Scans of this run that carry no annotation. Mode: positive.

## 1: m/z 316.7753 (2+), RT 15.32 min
#mz | Abundance [%]
80.9478 | 100
82.9448 | 69
140.9035 | 6
138.9064 | 3

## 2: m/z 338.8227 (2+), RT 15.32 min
#mz | Abundance [%]
80.9478 | 100
82.9448 | 34
104.9923 | 11
138.9064 | 3
140.9035 | 3

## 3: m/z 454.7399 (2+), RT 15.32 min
#mz | Abundance [%]
80.9478 | 100
82.9448 | 21
138.9064 | 9
104.9922 | 7
198.8621 | 6
196.8650 | 6
220.9093 | 5
140.9034 | 5
222.9063 | 3

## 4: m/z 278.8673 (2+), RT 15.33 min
#mz | Abundance [%]
80.9478 | 100
104.9923 | 8
138.9065 | 2

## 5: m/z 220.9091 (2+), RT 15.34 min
#mz | Abundance [%]
80.9478 | 100
104.9923 | 6

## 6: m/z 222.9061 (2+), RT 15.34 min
#mz | Abundance [%]
82.9448 | 100
80.9478 | 99
104.9923 | 9
140.9036 | 2

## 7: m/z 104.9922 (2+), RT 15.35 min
#mz | Abundance [%]
87.0976 | 100
87.2440 | 92
82.3776 | 88
102.7444 | 88
82.8833 | 87
116.3453 | 86
107.9993 | 85
87.5455 | 80
84.5161 | 76
67.5252 | 76

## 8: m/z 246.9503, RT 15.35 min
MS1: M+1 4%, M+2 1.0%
#mz | Abundance [%]
82.9448 | 100
104.9923 | 47
80.9478 | 3

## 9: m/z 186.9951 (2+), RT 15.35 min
#mz | Abundance [%]
104.9923 | 100

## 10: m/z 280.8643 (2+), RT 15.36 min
#mz | Abundance [%]
80.9478 | 100
82.9448 | 52
104.9923 | 9
140.9035 | 2

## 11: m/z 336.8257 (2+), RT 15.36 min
#mz | Abundance [%]
80.9478 | 100
104.9923 | 14
138.9064 | 6

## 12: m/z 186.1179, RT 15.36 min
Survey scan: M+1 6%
#mz | Abundance [%]
186.1181 | 100
133.9802 | 1
61.0561 | 1
53.0346 | 1
53.9567 | 1

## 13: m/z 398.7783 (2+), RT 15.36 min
#mz | Abundance [%]
80.9478 | 100
82.9448 | 68
104.9923 | 10
140.9035 | 10
138.9065 | 4
198.8622 | 4
222.9063 | 3
200.8589 | 2

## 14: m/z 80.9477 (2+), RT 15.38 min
#mz | Abundance [%]
80.9478 | 100
91.1343 | 3
78.7876 | 3
58.5506 | 3
99.6035 | 3
67.7609 | 2
89.4083 | 2
53.5861 | 2
53.8527 | 2
53.7570 | 2

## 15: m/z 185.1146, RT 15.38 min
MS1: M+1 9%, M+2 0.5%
#mz | Abundance [%]
185.1148 | 100
79.0707 | 1
68.9866 | 1
95.0975 | 1
62.0560 | 1

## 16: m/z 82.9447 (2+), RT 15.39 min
#mz | Abundance [%]
82.9448 | 100
92.0803 | 2
104.0464 | 2
61.9985 | 1
58.1523 | 1
78.2511 | 1
102.0638 | 1
51.6317 | 1
69.4212 | 1
91.4659 | 1

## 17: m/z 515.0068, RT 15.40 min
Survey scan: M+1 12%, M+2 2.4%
#mz | Abundance [%]
104.9922 | 100
186.9952 | 71
268.9978 | 4

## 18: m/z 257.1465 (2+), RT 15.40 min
#mz | Abundance [%]
140.0681 | 100
74.0964 | 3

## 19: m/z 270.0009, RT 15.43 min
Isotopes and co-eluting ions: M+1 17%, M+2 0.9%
#mz | Abundance [%]
104.9923 | 100
105.9956 | 49

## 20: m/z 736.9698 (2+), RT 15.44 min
#mz | Abundance [%]
186.9953 | 100
104.9922 | 74
244.9535 | 40
268.9979 | 38
80.9478 | 24
162.9508 | 5

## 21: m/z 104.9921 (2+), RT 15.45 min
#mz | Abundance [%]
69.4951 | 100
100.6341 | 97
62.8281 | 90
85.1313 | 89
72.1646 | 89
67.3319 | 88
57.0991 | 84
68.8033 | 83
69.9968 | 83
61.1408 | 81

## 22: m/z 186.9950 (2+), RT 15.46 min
#mz | Abundance [%]
104.9923 | 100

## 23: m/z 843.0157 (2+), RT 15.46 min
#mz | Abundance [%]
186.9952 | 100
268.9978 | 67
104.9922 | 45

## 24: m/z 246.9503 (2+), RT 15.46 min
#mz | Abundance [%]
82.9448 | 100
104.9923 | 46
80.9478 | 3

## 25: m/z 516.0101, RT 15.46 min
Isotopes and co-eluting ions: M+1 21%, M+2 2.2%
#mz | Abundance [%]
104.9922 | 100
186.9953 | 56
187.9986 | 27
105.9956 | 19
270.0012 | 3
268.9979 | 2

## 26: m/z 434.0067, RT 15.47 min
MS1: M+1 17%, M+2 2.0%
#mz | Abundance [%]
104.9922 | 100
105.9956 | 25
186.9953 | 17
187.9986 | 11

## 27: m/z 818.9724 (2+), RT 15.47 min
#mz | Abundance [%]
268.9978 | 100
186.9953 | 71
244.9536 | 65
408.9595 | 3
162.9508 | 2

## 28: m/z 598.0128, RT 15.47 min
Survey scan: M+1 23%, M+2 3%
#mz | Abundance [%]
104.9922 | 100
186.9953 | 79
187.9986 | 32
105.9956 | 16
268.9979 | 8
270.0013 | 6

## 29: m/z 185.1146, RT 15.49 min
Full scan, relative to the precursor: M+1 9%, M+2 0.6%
#mz | Abundance [%]
185.1147 | 100
71.8946 | 1
102.9131 | 1
53.8934 | 1
95.9107 | 1
51.0197 | 1
51.9150 | 1

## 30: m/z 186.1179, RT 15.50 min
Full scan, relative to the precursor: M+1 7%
#mz | Abundance [%]
186.1181 | 100
98.5598 | 1
149.6541 | 1
108.3023 | 1
52.9834 | 1

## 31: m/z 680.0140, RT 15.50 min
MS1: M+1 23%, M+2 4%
#mz | Abundance [%]
186.9952 | 100
104.9922 | 67
187.9986 | 32
268.9978 | 27
270.0013 | 15
105.9955 | 9

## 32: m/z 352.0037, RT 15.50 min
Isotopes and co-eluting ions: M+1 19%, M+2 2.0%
#mz | Abundance [%]
104.9923 | 100
105.9956 | 31
186.9953 | 9
187.9987 | 8

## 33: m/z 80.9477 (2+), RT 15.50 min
#mz | Abundance [%]
80.9478 | 100
88.6527 | 2
85.6369 | 1
76.8464 | 1
82.7113 | 1
76.5946 | 1
65.3358 | 1
71.5424 | 1
53.5248 | 1
50.0764 | 1

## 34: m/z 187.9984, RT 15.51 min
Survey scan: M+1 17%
#mz | Abundance [%]
104.9923 | 100
105.9956 | 98
165.0084 | 2

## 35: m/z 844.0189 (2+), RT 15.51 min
#mz | Abundance [%]
186.9952 | 100
268.9977 | 59
104.9922 | 49
270.0012 | 22
187.9985 | 22
105.9955 | 5

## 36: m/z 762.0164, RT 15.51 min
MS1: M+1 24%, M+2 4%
#mz | Abundance [%]
186.9952 | 100
104.9922 | 65
268.9978 | 38
187.9986 | 27
270.0013 | 17
105.9955 | 7

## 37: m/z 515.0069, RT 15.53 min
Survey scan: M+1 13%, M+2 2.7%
#mz | Abundance [%]
104.9922 | 100
186.9953 | 70
268.9979 | 4

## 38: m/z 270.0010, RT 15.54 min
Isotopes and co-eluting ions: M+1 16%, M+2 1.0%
#mz | Abundance [%]
104.9923 | 100
105.9956 | 48

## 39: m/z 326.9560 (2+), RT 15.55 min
#mz | Abundance [%]
80.9478 | 100
104.9923 | 82
186.9954 | 5
162.9510 | 4
162.0500 | 3
163.0533 | 2

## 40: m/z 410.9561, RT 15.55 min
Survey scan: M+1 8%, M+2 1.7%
#mz | Abundance [%]
104.9923 | 100
82.9448 | 46
186.9953 | 15
247.1025 | 14
164.9479 | 3
80.9478 | 3

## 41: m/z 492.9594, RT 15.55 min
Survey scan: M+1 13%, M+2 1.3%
#mz | Abundance [%]
104.9922 | 100
82.9448 | 44
186.9953 | 44
247.1024 | 8
246.9505 | 7
164.9479 | 6
80.9478 | 4

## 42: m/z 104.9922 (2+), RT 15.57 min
#mz | Abundance [%]
110.8412 | 100
92.1197 | 99
80.9430 | 98
104.9925 | 98
115.8791 | 95
122.2790 | 90
107.9460 | 89
66.0023 | 86
98.9579 | 83
53.7198 | 82

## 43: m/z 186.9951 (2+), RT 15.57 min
#mz | Abundance [%]
104.9923 | 100

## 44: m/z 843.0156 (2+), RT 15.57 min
#mz | Abundance [%]
186.9952 | 100
268.9977 | 67
104.9922 | 44

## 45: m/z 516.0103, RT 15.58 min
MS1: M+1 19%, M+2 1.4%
#mz | Abundance [%]
104.9922 | 100
186.9953 | 57
187.9986 | 27
105.9956 | 20
268.9979 | 3
270.0014 | 2

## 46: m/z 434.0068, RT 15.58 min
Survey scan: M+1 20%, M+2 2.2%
#mz | Abundance [%]
104.9923 | 100
105.9956 | 24
186.9953 | 17
187.9987 | 12

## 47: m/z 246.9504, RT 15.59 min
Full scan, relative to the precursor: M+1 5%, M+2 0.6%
#mz | Abundance [%]
82.9448 | 100
104.9923 | 45
80.9478 | 2

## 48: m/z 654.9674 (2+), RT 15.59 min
#mz | Abundance [%]
186.9952 | 100
104.9922 | 92
80.9478 | 34
244.9535 | 31
268.9978 | 21
162.9508 | 6
162.0500 | 3

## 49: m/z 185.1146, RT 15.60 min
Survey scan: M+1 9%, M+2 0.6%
#mz | Abundance [%]
185.1148 | 100
71.4936 | 1
149.4440 | 1
84.2187 | 1
84.1940 | 1
73.6261 | 1
84.8240 | 1

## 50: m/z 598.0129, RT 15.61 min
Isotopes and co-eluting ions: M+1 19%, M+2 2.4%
#mz | Abundance [%]
104.9922 | 100
186.9953 | 82
187.9986 | 32
105.9956 | 16
268.9979 | 9
270.0013 | 7

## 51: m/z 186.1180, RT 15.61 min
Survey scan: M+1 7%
#mz | Abundance [%]
186.1181 | 100
180.9777 | 1
150.1535 | 1
58.9229 | 1
149.0921 | 1

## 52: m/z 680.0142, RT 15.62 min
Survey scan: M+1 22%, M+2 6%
#mz | Abundance [%]
186.9953 | 100
104.9922 | 65
187.9986 | 31
268.9979 | 26
270.0013 | 14
105.9956 | 8

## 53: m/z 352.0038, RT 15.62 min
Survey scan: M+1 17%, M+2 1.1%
#mz | Abundance [%]
104.9923 | 100
105.9956 | 32
186.9954 | 8
187.9987 | 8

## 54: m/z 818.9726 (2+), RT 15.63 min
#mz | Abundance [%]
186.9953 | 100
104.9922 | 57
268.9979 | 57
244.9536 | 47
80.9478 | 19
162.0500 | 14
162.9508 | 4
163.0533 | 3

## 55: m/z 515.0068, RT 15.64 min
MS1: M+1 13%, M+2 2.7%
#mz | Abundance [%]
104.9923 | 100
186.9953 | 71
268.9980 | 4

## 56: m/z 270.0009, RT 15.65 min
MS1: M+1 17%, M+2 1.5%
#mz | Abundance [%]
104.9923 | 100
105.9956 | 49

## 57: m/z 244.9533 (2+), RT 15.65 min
#mz | Abundance [%]
80.9478 | 100
104.9923 | 46

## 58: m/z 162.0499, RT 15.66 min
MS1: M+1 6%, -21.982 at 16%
#mz | Abundance [%]
162.0501 | 100

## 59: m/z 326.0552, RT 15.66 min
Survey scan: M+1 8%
#mz | Abundance [%]
162.0501 | 100

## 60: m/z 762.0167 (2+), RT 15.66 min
#mz | Abundance [%]
186.9952 | 100
104.9922 | 67
268.9978 | 38
187.9986 | 26
270.0013 | 16
105.9955 | 7

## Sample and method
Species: Mus musculus
Mass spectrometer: Thermo Exactive Plus Orbitrap
Genotype: wild type
Material: bone marrow-derived macrophages
Time: 9 h
Treatment: cystine starvation plus LPS
Method: HILIC, positive mode
Run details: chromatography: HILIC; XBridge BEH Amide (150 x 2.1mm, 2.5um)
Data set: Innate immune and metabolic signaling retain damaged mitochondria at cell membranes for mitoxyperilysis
